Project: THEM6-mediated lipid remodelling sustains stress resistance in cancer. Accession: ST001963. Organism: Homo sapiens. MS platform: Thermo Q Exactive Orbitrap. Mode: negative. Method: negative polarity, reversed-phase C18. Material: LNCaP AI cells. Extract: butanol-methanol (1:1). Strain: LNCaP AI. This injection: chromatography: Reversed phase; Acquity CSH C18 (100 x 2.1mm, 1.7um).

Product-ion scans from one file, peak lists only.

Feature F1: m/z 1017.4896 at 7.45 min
+++ (33-100%): 281.2488; 307.2640; 799.5539 | ++ (8-33%): 198.9179; 216.9292; 388.3540; 459.0899; 540.0035

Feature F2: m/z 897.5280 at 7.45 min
+++ (33-100%): 96.9602; 96.9696; 281.2487; 307.2644; 799.5525 | + (0-8%): 687.5490

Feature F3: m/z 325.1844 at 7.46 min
+++ (33-100%): 325.1845 | + (0-8%): 55.0387; 55.6026; 59.6166; 60.8828; 68.3412; 82.3835; 95.2836; 97.9156; 143.6740

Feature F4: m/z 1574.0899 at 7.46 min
+++ (33-100%): 281.2490; 773.5383 | ++ (8-33%): 307.2653; 799.5517

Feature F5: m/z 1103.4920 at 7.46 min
+++ (33-100%): 885.5579 | ++ (8-33%): 218.9651; 281.2468; 305.2496; 417.2406; 453.8690; 1070.2328 | + (0-8%): 134.1345; 238.1874; 340.9218; 536.0963; 668.6246; 731.7079; 818.1687

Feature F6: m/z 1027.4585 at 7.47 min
+++ (33-100%): 109.0806; 183.1783; 211.7817; 242.2526; 283.2657; 529.6241; 537.2883; 648.9662; 809.5189; 921.3440

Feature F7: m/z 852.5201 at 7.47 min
+++ (33-100%): 96.9695 | ++ (8-33%): 78.9588; 125.8774; 178.9303; 295.9131; 304.0934; 510.3264; 773.0584 | + (0-8%): 74.9425

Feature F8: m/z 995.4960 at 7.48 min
+++ (33-100%): 96.9696; 799.5404 | ++ (8-33%): 78.9587; 176.9358; 194.9463; 687.5449

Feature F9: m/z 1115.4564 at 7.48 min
+++ (33-100%): 96.9696; 198.9182; 216.9286 | ++ (8-33%): 78.9587; 314.9052 | + (0-8%): 799.5498

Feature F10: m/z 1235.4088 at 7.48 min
+++ (33-100%): 216.9286; 300.8661; 318.8766; 336.8868 | ++ (8-33%): 96.9693; 198.9175 | + (0-8%): 138.9388; 215.8244; 306.9198; 468.1521; 799.5419; 810.8660; 814.3745; 979.2976

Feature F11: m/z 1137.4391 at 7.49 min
+++ (33-100%): 216.9290; 300.8664; 318.8781; 336.8883 | ++ (8-33%): 78.9587; 96.9695; 198.9181; 839.4937 | + (0-8%): 99.0685; 347.2433; 539.6763; 976.2714; 1054.1022

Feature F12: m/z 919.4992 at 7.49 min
+++ (33-100%): 96.9696; 198.9180; 216.9284 | ++ (8-33%): 78.9587

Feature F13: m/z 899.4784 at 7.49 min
+++ (33-100%): 96.9697 | ++ (8-33%): 78.9589; 176.9357; 281.2489; 307.2644; 308.2670; 689.5536; 800.5433; 801.5523; 899.4753 | + (0-8%): 152.9960; 194.9470; 196.8947; 282.2530

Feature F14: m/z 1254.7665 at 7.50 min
+++ (33-100%): 108.9999; 111.9051; 151.9317; 207.9259; 290.8309; 359.3735; 657.8024; 821.9553; 873.7966

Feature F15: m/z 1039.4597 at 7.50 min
+++ (33-100%): 300.8665; 318.8760 | ++ (8-33%): 72.9172; 78.9586; 96.9697; 198.9176; 216.9281; 336.8873; 464.9619; 649.7267; 694.5629; 946.2150

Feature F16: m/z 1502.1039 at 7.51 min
+++ (33-100%): 687.5469; 799.5425 | + (0-8%): 240.7380; 382.5069; 406.4494; 831.0869; 1344.3698; 1473.8806

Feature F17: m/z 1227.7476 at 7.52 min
+++ (33-100%): 121.1579; 203.1614; 410.4106; 466.1231; 656.9826; 776.9208; 915.6042; 969.6169

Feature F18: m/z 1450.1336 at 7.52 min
+++ (33-100%): 687.5466 | ++ (8-33%): 168.0431

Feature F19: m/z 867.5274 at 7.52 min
+++ (33-100%): 96.9696; 164.9571 | ++ (8-33%): 78.9587

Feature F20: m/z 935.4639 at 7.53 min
+++ (33-100%): 96.9697; 116.9285; 756.4053; 935.4617 | ++ (8-33%): 66.9568; 86.0782; 90.9661; 99.9263; 109.0231; 134.9118; 207.0068; 553.9092; 873.7747

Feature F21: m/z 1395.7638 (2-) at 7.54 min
+++ (33-100%): 194.9463; 799.5406 | ++ (8-33%): 687.5483; 800.5423; 1653.5365; 2360.4290 | + (0-8%): 191.2839; 231.4465; 450.3079; 641.1426; 769.4857; 801.5533; 2051.3027

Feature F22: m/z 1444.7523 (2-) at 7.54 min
+++ (33-100%): 799.5383 | ++ (8-33%): 687.5463; 800.5443 | + (0-8%): 368.9032; 675.8975; 713.9734

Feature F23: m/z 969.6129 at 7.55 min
+++ (33-100%): 109.9919; 118.8346; 127.0171; 207.9727; 446.2746; 464.5322; 603.0323

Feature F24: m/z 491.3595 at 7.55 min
+++ (33-100%): 473.1895 | ++ (8-33%): 71.0016; 86.0218; 91.1222; 177.1230

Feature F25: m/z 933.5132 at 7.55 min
+++ (33-100%): 835.5403 | ++ (8-33%): 96.9603; 241.0121; 255.2329; 281.2488; 283.2648 | + (0-8%): 152.9958; 223.0013; 239.9493; 272.9675; 330.1563; 358.8013; 540.9244; 553.2753; 774.7360

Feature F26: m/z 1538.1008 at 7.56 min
+++ (33-100%): 835.5367 | ++ (8-33%): 241.0124; 255.2330; 281.2491 | + (0-8%): 152.9947; 199.8555; 253.2160; 283.2637; 391.2209; 537.9153; 553.2812; 582.6613; 862.3006; 916.3255; 918.1219

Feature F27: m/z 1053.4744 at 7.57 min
+++ (33-100%): 835.5392 | ++ (8-33%): 241.0118; 255.2331; 281.2469 | + (0-8%): 89.9465; 138.8784; 152.9960; 283.2656; 646.1475; 819.8503; 999.2076

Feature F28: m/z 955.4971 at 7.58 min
+++ (33-100%): 835.5378 | ++ (8-33%): 72.8782; 241.0116; 253.2166; 255.2339; 281.2493; 283.2620 | + (0-8%): 239.9005; 524.9371

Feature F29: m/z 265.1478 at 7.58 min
+++ (33-100%): 265.1481 | ++ (8-33%): 96.9602 | + (0-8%): 65.6962; 79.3843; 122.6727; 203.5027; 214.3375; 247.3888

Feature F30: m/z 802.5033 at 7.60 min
+++ (33-100%): 96.9696 | ++ (8-33%): 78.9587 | + (0-8%): 281.2482; 307.2644; 308.2684; 309.2706

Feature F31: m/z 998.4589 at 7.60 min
+++ (33-100%): 96.9696 | ++ (8-33%): 78.9588; 176.9361; 194.9465; 802.5053

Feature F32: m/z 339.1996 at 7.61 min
+++ (33-100%): 339.2003 | + (0-8%): 54.0166; 150.8524; 153.0964; 278.1138

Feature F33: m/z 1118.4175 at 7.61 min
+++ (33-100%): 198.9180; 216.9286 | ++ (8-33%): 78.9586; 96.9696; 314.9060 | + (0-8%): 176.9358; 194.9467

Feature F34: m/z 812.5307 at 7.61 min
+++ (33-100%): 96.9696 | ++ (8-33%): 78.9588

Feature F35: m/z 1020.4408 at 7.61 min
+++ (33-100%): 96.9697; 198.9185; 216.9287 | ++ (8-33%): 78.9588 | + (0-8%): 469.7625; 517.0835; 573.8138; 743.7913

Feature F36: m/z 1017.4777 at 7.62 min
+++ (33-100%): 96.9695; 198.9178; 216.9285 | ++ (8-33%): 78.9587 | + (0-8%): 73.9129; 90.0779; 91.0333; 119.9966; 165.0309; 307.2630; 334.1762; 571.3268; 924.4920; 935.2291

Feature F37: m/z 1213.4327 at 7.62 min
+++ (33-100%): 198.9178; 216.9282 | ++ (8-33%): 96.9694; 192.2017; 250.1626; 295.7669; 976.9012; 995.0861

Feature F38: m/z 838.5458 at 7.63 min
+++ (33-100%): 838.5497 | ++ (8-33%): 152.9961; 241.0123; 253.2165; 254.2192; 256.2363; 282.2518; 283.2610; 284.2672 | + (0-8%): 68.9401; 78.9584; 103.0339; 128.0365; 159.9357; 215.2752; 223.0015; 225.0061; 242.0140; 243.0148; 255.2316; 257.2388; 281.2486; 307.2646; 325.8580; 541.2231; 753.9443

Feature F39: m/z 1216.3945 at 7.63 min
+++ (33-100%): 198.9176; 216.9287 | ++ (8-33%): 96.9697; 314.9054 | + (0-8%): 90.9319; 168.8173; 535.5958; 538.5799; 1134.6808

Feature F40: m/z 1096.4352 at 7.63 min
+++ (33-100%): 78.9587; 96.9697; 194.9470; 802.5016 | ++ (8-33%): 176.9359; 216.9295; 310.7865; 418.3669; 904.8676; 907.7214; 1087.5405 | + (0-8%): 111.1494; 166.0857
